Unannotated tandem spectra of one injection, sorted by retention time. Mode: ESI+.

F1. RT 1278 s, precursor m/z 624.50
621.417,10 620.481,17 619.474,40 618.391,6 616.480,8 615.482,22 614.478,52 614.178,7 613.180,11 612.367,11 612.182,22 611.354,26 611.184,37 610.468,9 610.183,53 609.471,13 608.448,9 607.454,40 606.447,100 605.396,7 604.397,6 602.438,8 601.475,10 600.483,12 588.438,10 555.298,9 499.232,10 415.253,13 357.068,7 356.073,12 355.072,33 281.050,9 266.996,6 221.083,11 184.073,43 133.086,7

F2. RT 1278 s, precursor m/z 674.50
671.460,14 670.391,11 669.354,16 667.322,12 666.426,13 665.400,49 664.409,78 663.441,51 662.422,15 661.514,10 661.404,15 660.525,16 659.512,23 659.393,11 658.510,54 658.429,12 657.441,40 654.449,12 653.450,28 651.255,12 650.422,16 649.365,15 648.367,57 647.360,100 607.393,10 600.461,10 598.378,10 535.238,21 527.294,9 517.234,19 429.089,14 355.078,12 341.019,11 295.119,11 184.074,29 105.070,10

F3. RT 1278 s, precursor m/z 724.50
722.519,2 721.577,4 720.583,7 719.572,16 718.570,9 717.599,9 716.513,3 715.572,4 714.479,2 711.558,4 709.430,2 708.478,5 707.548,5 706.554,6 705.585,13 705.429,5 704.581,29 703.576,60 702.545,13 701.564,4 701.407,2 685.496,2 682.466,5 666.470,3 408.164,3 407.162,12 406.165,16 405.164,56 391.183,3 390.192,8 389.188,28 373.210,5 185.078,12 184.074,100

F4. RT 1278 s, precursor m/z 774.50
772.568,11 771.559,6 770.581,16 769.573,18 768.570,25 767.550,27 766.560,4 764.551,4 763.599,5 762.594,15 761.591,51 760.587,100 759.573,11 758.570,26 757.556,20 756.554,40 755.555,4 754.541,6 753.567,6 752.569,6 751.572,8 740.470,5 739.473,11 737.442,4 735.440,4 723.483,3 710.483,4 708.470,5 405.161,4 185.078,8 184.074,51 162.957,4

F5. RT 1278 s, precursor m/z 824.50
822.538,14 821.525,10 820.524,19 819.517,6 818.510,12 816.568,2 813.617,6 812.604,15 811.608,20 810.598,36 809.585,9 808.571,27 807.569,60 806.565,100 805.557,6 804.548,8 802.522,4 801.546,4 800.546,6 789.476,2 787.449,3 786.457,6 785.454,13 769.487,2 765.480,4 763.462,2 761.455,3 759.432,2 185.077,5 184.074,29 162.957,3

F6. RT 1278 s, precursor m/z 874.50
872.544,74 871.540,21 870.541,53 868.525,36 866.650,13 863.678,11 862.541,18 861.555,11 860.562,28 859.530,43 858.579,17 857.569,24 856.562,35 856.504,14 855.561,22 854.561,17 853.563,13 852.558,29 851.574,51 850.560,92 821.526,12 814.508,13 811.618,12 807.573,18 806.567,39 799.540,13 792.503,17 791.512,24 678.405,13 627.536,19 625.523,17 603.529,16 601.508,15 600.505,57 599.503,100 184.073,16

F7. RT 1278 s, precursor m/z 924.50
924.501,83 922.647,31 922.494,32 921.495,36 921.084,28 920.699,30 920.489,66 919.483,100 915.633,30 914.634,28 913.209,28 912.461,28 910.549,33 909.564,63 908.537,48 908.249,36 907.506,31 906.493,64 906.285,33 905.506,36 904.490,34 903.520,47 902.625,40 902.483,29 901.662,28 901.451,32 845.529,28 844.537,72 798.517,45 794.499,32 767.545,47 628.541,51 627.534,95 626.524,29 625.523,96 562.321,32

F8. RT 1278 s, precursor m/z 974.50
971.186,26 968.630,29 967.625,44 967.530,39 966.696,26 964.557,32 964.455,44 964.220,26 963.480,100 962.147,40 961.457,58 960.641,39 960.214,48 960.169,34 959.449,45 958.524,29 958.161,65 957.542,29 957.417,35 956.191,32 954.177,32 952.519,43 951.682,29 951.550,30 951.424,29 900.201,28 848.563,42 846.530,36 844.522,85 785.447,31 768.549,27 741.529,31 690.401,30 622.453,39

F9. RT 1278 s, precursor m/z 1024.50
1022.644,57 1021.419,100 1020.644,87 1020.403,44 1018.425,38 1017.649,35 1010.634,37 1010.550,66 1009.638,34 1009.371,88 1008.098,50 1007.562,34 1007.479,56 1006.776,50 1005.595,56 1005.408,43 1002.543,34 1001.524,56 1001.436,50 1000.870,65 1000.749,43 960.167,42 946.188,36 935.494,48 930.215,39 848.573,37 845.531,74 844.519,72 806.571,53 798.523,81 769.560,87 767.551,85 753.552,43 741.536,43 657.441,40 644.406,95

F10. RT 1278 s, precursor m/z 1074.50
1071.810,92 1069.927,34 1069.696,34 1069.325,69 1068.643,46 1067.617,40 1064.851,51 1064.713,43 1064.279,40 1058.667,31 1057.647,28 1056.318,29 1055.552,63 1054.788,28 1054.264,63 1053.615,34 1053.350,46 1051.589,60 1051.345,51 946.199,76 846.528,46 844.513,64 829.321,35 820.519,48 798.567,30 796.528,35 795.529,54 794.478,79 783.591,37 769.539,100 768.545,44 767.531,61 757.551,29 741.534,40 727.532,42 725.535,28

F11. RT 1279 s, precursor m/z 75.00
70.065,3 69.043,8 67.055,3 65.038,5 61.027,13 60.081,4 60.049,11 59.048,100 58.028,4 55.054,2 54.033,2 53.038,3 53.000,11 51.023,3

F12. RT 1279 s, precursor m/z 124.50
122.092,14 122.036,7 121.091,9 121.028,21 120.078,7 119.089,8 118.085,81 115.054,6 114.088,17 109.012,7 108.080,12 107.071,15 102.089,9 95.078,5 93.055,8 92.047,7 91.053,22 81.070,8 80.049,7 79.053,14 77.037,16 73.063,9 72.081,12 70.065,7 69.071,8 67.050,8 66.041,7 65.038,30 61.029,7 60.074,6 60.043,7 59.071,18 59.048,100 58.065,61 56.050,6 55.053,5

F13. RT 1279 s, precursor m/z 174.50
171.104,6 170.098,8 169.089,5 165.129,5 165.088,9 163.038,7 159.156,10 158.155,100 158.096,19 157.087,6 156.079,8 152.142,11 151.119,5 150.032,10 149.024,31 144.074,6 136.055,8 135.046,9 133.067,9 125.096,7 123.115,6 121.089,6 121.026,6 118.089,9 117.055,5 112.897,9 102.093,14 93.058,7 91.053,7 79.056,5 77.037,5 67.054,5 65.037,6 59.051,9 57.069,8 55.055,5

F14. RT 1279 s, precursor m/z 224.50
222.109,11 220.183,24 219.175,18 217.107,19 214.089,20 207.173,17 207.033,12 206.162,16 205.160,56 204.140,9 203.143,9 203.056,8 193.159,9 183.106,11 177.128,9 177.055,14 159.067,26 158.030,10 157.110,9 155.086,9 150.027,17 149.025,100 147.083,9 145.101,16 143.080,10 141.004,9 135.121,9 129.072,10 128.063,13 121.031,12 119.087,12 112.897,10 95.089,8 73.065,9 69.071,10 67.056,9

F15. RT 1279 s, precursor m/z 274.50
270.278,3 256.299,5 256.267,4 205.085,7 201.048,3 150.027,12 149.024,100 121.029,4 57.072,4

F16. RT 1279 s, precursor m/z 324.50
320.267,30 319.266,100 311.240,30 307.274,9 304.306,12 287.240,14 269.227,20 249.187,10 241.183,9 199.158,11 185.132,11 177.165,10 175.146,9 171.118,9 163.150,17 157.105,10 151.100,11 149.132,11 147.084,12 145.103,11 135.118,12 133.103,12 131.086,22 129.071,11 121.102,23 119.087,19 117.071,11 112.897,14 109.101,9 107.085,14 105.070,11 95.086,12 93.071,17 91.055,11 81.071,13 79.055,10

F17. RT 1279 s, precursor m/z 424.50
422.351,10 421.353,48 421.280,6 420.306,6 416.264,9 415.279,29 414.227,8 413.309,14 413.227,5 407.341,7 407.161,20 406.161,31 405.324,8 405.161,100 404.244,7 403.236,7 401.261,9 389.187,7 369.306,7 273.090,7 259.155,11 240.154,10 239.150,80 195.124,7 185.116,6 185.082,22 166.086,27 157.014,9 139.003,10 135.118,6 133.086,30 129.018,16 120.081,20 112.895,7 89.059,14 85.029,8

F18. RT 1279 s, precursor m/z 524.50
522.595,14 522.362,16 521.353,10 520.347,13 520.144,12 519.346,10 519.147,18 511.408,14 510.397,22 509.406,24 509.340,14 508.379,11 507.324,21 506.359,18 505.338,25 504.341,35 504.113,10 503.337,100 503.110,20 476.420,10 475.416,39 420.357,10 419.354,30 349.312,16 328.209,10 327.206,77 282.055,14 281.054,48 221.087,12 184.076,45 177.115,12 167.071,13 149.061,20 133.087,23 104.107,15 89.061,11

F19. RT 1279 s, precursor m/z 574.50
572.458,12 571.460,40 570.458,100 569.431,34 569.305,7 565.375,6 564.321,12 563.435,7 563.331,16 563.222,9 562.413,7 562.323,54 560.316,10 559.383,8 558.306,7 556.439,7 554.421,13 553.405,49 553.028,6 552.404,100 551.629,28 551.365,10 550.630,67 550.374,7 534.400,7 531.286,8 503.255,10 405.161,12 373.240,9 372.234,7 371.228,41 184.073,48 177.113,7 133.085,15 104.107,11 89.061,9

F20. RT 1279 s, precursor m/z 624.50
621.446,8 620.492,9 619.478,37 618.387,6 616.481,9 615.485,22 614.487,41 613.189,17 612.369,11 612.176,22 611.364,29 611.186,31 610.469,7 610.186,45 609.458,21 608.454,12 607.450,48 607.235,6 606.453,100 605.449,8 603.517,7 601.398,6 600.501,14 589.445,7 588.445,8 585.334,7 555.307,10 500.236,7 499.242,8 415.259,15 357.075,6 356.073,12 355.069,33 281.054,10 221.084,9 184.074,40

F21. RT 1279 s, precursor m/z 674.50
672.528,9 671.356,12 670.462,19 670.414,9 669.363,16 667.448,14 665.460,8 665.389,34 664.445,24 664.385,53 663.438,68 662.429,15 661.408,16 660.411,16 659.503,23 658.500,61 657.429,38 656.414,9 655.425,15 654.447,18 653.439,25 649.370,11 648.356,44 647.360,100 598.371,9 535.234,19 495.262,11 429.085,15 405.155,9 355.071,17 341.014,12 184.073,29

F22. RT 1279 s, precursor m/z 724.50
721.576,3 721.511,2 720.577,5 719.570,15 718.569,7 717.578,6 717.471,3 715.577,5 708.530,5 707.529,4 706.546,9 706.433,3 705.570,12 705.409,7 704.579,26 703.577,56 703.416,3 702.542,14 701.559,7 701.400,3 692.496,3 685.510,3 684.476,2 683.457,3 682.463,6 667.498,2 407.155,4 406.165,6 405.162,26 390.189,2 389.186,13 185.077,12 184.074,100

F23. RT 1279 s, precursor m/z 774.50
772.561,12 771.538,5 771.363,3 770.568,15 769.570,18 768.570,31 767.547,29 766.557,5 764.542,5 763.594,5 762.593,17 761.591,51 760.587,100 759.574,13 758.569,25 757.556,23 756.555,43 755.553,5 755.378,5 754.548,7 753.586,3 752.569,6 751.577,9 740.472,6 739.471,11 735.434,4 723.482,4 710.488,3 708.478,6 405.164,3 185.078,8 184.074,54 162.956,4

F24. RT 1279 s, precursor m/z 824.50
822.542,18 821.528,15 820.525,26 819.513,9 818.512,13 816.586,3 814.610,3 813.615,7 812.615,13 811.606,22 810.598,37 809.575,11 808.576,30 807.573,62 806.567,100 805.557,5 804.550,9 803.542,3 802.538,7 801.543,6 800.547,8 790.497,2 789.492,4 787.467,3 786.462,7 785.457,13 773.495,2 769.475,3 766.497,3 765.486,5 763.470,3 761.460,4 759.448,3 185.077,4 184.074,30 162.957,4

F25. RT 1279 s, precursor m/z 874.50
872.558,59 872.479,12 871.531,20 870.544,60 869.524,24 868.521,41 864.539,22 862.596,16 861.525,14 860.531,36 859.539,29 858.560,37 857.554,11 856.529,46 855.593,15 855.543,11 854.573,25 853.580,22 852.579,38 851.574,67 850.564,100 844.542,12 813.480,12 811.459,11 808.574,12 807.580,11 799.538,11 798.541,27 796.543,12 794.514,13 791.482,15 627.540,24 603.528,14 601.504,12 600.495,35 599.500,95

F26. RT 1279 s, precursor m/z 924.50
924.486,33 922.695,21 922.493,22 921.568,25 920.500,50 919.493,52 918.453,47 916.399,18 915.428,26 912.600,26 911.529,20 910.551,37 909.554,45 908.519,38 907.545,38 907.254,23 906.264,26 905.243,32 904.491,42 903.543,18 903.475,22 902.490,35 901.509,26 887.574,39 845.536,28 844.529,55 830.298,22 828.549,22 799.552,22 798.543,31 628.539,41 627.536,100 626.525,29 625.519,73 590.342,19 405.161,20

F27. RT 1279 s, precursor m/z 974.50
970.637,32 969.406,28 967.786,56 967.578,44 966.870,32 966.672,28 964.678,46 964.502,79 964.318,32 964.143,58 963.463,97 961.457,30 960.147,54 958.750,30 956.609,42 956.167,36 955.457,44 954.618,40 951.610,32 902.221,29 848.565,57 845.514,41 844.529,100 824.567,47 822.531,33 798.549,66 794.492,29 768.549,32 767.579,32 664.415,50 644.402,33 562.331,29

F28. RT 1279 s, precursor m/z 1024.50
1022.437,39 1021.401,33 1019.727,33 1019.483,58 1018.688,63 1017.536,38 1015.735,41 1012.393,49 1012.189,36 1011.770,38 1011.599,63 1009.395,82 1008.384,60 1007.318,38 1006.838,33 1005.726,43 1005.398,98 1000.714,49 956.172,40 844.519,52 820.503,37 806.559,39 799.530,44 798.532,100 796.530,37 794.481,39 769.518,72 767.547,74 741.542,73 708.356,34 601.249,38 563.358,37

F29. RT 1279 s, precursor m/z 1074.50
1072.750,38 1070.797,32 1069.671,32 1069.492,41 1069.352,43 1068.661,67 1068.406,32 1067.688,75 1066.783,32 1062.683,59 1061.660,32 1060.450,37 1059.710,32 1055.476,32 1055.361,43 1054.781,43 1053.300,37 1052.787,64 1051.094,32 962.136,51 928.209,40 848.558,33 846.547,34 844.540,96 825.555,33 799.563,80 798.552,100 796.508,47 770.523,41 769.558,73 768.547,94 767.547,73 751.568,32 743.564,45 741.530,58 740.464,31

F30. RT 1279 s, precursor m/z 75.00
70.064,6 69.046,11 68.052,2 65.038,4 61.042,3 61.028,8 60.082,2 60.050,8 59.050,100 58.868,6 58.070,4 58.032,2 53.039,5 53.002,17 52.031,4 51.022,2

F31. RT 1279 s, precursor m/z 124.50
122.094,13 121.028,35 120.081,10 119.089,6 118.086,100 117.068,14 115.053,6 114.896,7 114.090,7 112.896,7 109.008,12 108.076,12 107.075,10 106.065,7 104.106,7 94.057,7 93.059,9 93.033,8 91.052,15 81.067,6 80.051,8 78.034,12 77.037,14 73.064,12 72.078,13 72.045,5 70.063,11 67.052,10 65.038,45 61.028,9 60.046,7 59.072,20 59.048,92 58.065,49 57.068,5 55.053,11

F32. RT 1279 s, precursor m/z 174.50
170.100,13 163.126,6 163.079,12 163.042,6 162.124,7 159.160,13 159.072,6 158.156,100 158.101,11 157.080,5 156.089,6 150.029,7 149.025,34 145.101,5 143.080,7 135.114,6 135.046,15 133.067,8 131.083,8 129.071,7 122.061,6 121.099,5 121.030,12 118.085,8 118.068,5 112.896,8 107.077,5 105.071,7 102.092,12 93.062,5 92.053,7 91.057,6 77.039,6 73.066,7 65.040,6 57.071,9

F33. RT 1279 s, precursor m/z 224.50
221.184,8 220.184,17 219.176,17 217.102,14 214.089,12 211.157,9 207.165,11 205.158,58 203.147,11 203.057,10 185.126,8 177.130,15 177.055,9 173.085,14 159.068,20 157.100,8 151.118,8 150.031,10 149.024,100 147.121,10 145.102,18 141.002,15 135.114,8 133.097,15 131.090,16 129.069,12 128.064,8 121.028,12 119.086,9 117.068,9 112.896,12 95.086,9 77.038,9 73.065,12 69.072,9 57.071,8

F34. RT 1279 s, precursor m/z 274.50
270.281,4 256.303,5 256.267,6 205.088,6 201.047,2 150.028,19 149.024,100 121.028,4 57.071,3

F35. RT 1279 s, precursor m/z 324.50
320.267,36 319.264,100 311.234,22 307.258,9 304.299,9 293.226,8 287.238,14 269.223,19 253.214,8 249.187,8 185.127,13 177.165,8 175.147,7 163.146,9 161.134,10 159.116,8 157.099,8 151.098,10 149.132,10 147.116,9 147.082,11 145.100,10 135.116,10 133.100,13 131.084,14 129.071,8 121.100,17 119.084,12 117.070,8 107.085,12 95.085,11 93.069,16 91.052,10 81.069,9 79.053,8 67.054,9

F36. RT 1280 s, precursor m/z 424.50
422.356,8 421.349,31 421.281,14 419.317,9 415.280,45 413.303,11 413.229,12 408.167,8 407.335,7 407.160,20 406.318,7 406.163,29 405.161,100 404.337,9 403.242,13 389.185,10 373.214,10 329.160,13 273.089,9 259.155,8 240.155,11 239.149,90 195.124,8 185.081,27 177.113,7 166.086,35 157.012,11 149.024,9 139.002,10 133.087,28 129.019,15 121.090,7 120.081,22 112.896,9 89.059,15 85.029,8

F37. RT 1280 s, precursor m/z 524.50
522.593,15 522.358,13 520.342,16 519.147,20 510.384,23 509.398,21 509.325,7 508.582,7 507.303,12 506.357,13 505.331,20 504.337,33 503.335,100 503.111,14 476.416,9 475.416,33 420.351,12 419.350,32 415.039,10 405.162,8 349.308,14 328.207,11 327.201,64 326.965,7 283.048,9 282.049,16 281.051,34 184.073,39 177.112,10 167.071,10 149.058,20 147.065,9 133.086,18 112.895,8 104.106,13 89.058,10

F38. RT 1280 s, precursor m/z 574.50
572.463,12 571.459,34 570.456,82 569.435,16 565.349,7 564.411,7 564.311,6 563.481,6 563.422,6 563.322,27 563.212,6 562.330,50 561.387,7 558.405,5 558.297,6 557.426,7 554.402,15 553.412,42 552.405,100 551.631,26 551.505,6 551.390,5 550.629,59 534.392,10 531.286,8 515.315,5 503.259,7 405.161,6 373.237,8 372.234,8 371.228,35 184.074,42 177.115,7 133.086,11 104.107,9

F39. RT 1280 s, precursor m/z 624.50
621.427,8 620.486,17 619.485,32 619.392,12 618.389,10 617.443,9 616.489,9 615.485,24 614.489,44 613.188,9 612.372,17 612.187,27 611.360,25 611.188,31 610.469,9 610.184,48 609.470,18 608.471,26 607.456,50 607.230,10 606.451,100 605.441,11 602.411,8 601.464,10 600.505,14 588.452,9 585.333,9 555.305,12 499.240,15 415.254,23 356.071,12 355.072,39 281.052,8 221.085,8 184.075,41

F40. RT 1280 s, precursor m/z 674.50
671.444,10 670.443,10 669.360,26 668.401,10 667.471,10 667.417,9 666.455,12 665.400,45 664.393,60 663.446,61 662.414,8 661.517,11 661.413,23 660.392,9 659.508,14 659.445,15 658.511,73 657.444,32 657.368,9 655.377,10 653.445,15 649.369,11 648.366,51 647.363,100 607.399,12 598.363,11 536.242,10 535.234,21 528.304,9 517.226,11 495.275,9 429.096,14 341.017,10 295.120,10 184.074,28

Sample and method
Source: Homo sapiens
Mass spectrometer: TripleTOF 5600+
Method: SWATH positive mode
Material: serum
Clinical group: NASH without carcinoma
Dataset: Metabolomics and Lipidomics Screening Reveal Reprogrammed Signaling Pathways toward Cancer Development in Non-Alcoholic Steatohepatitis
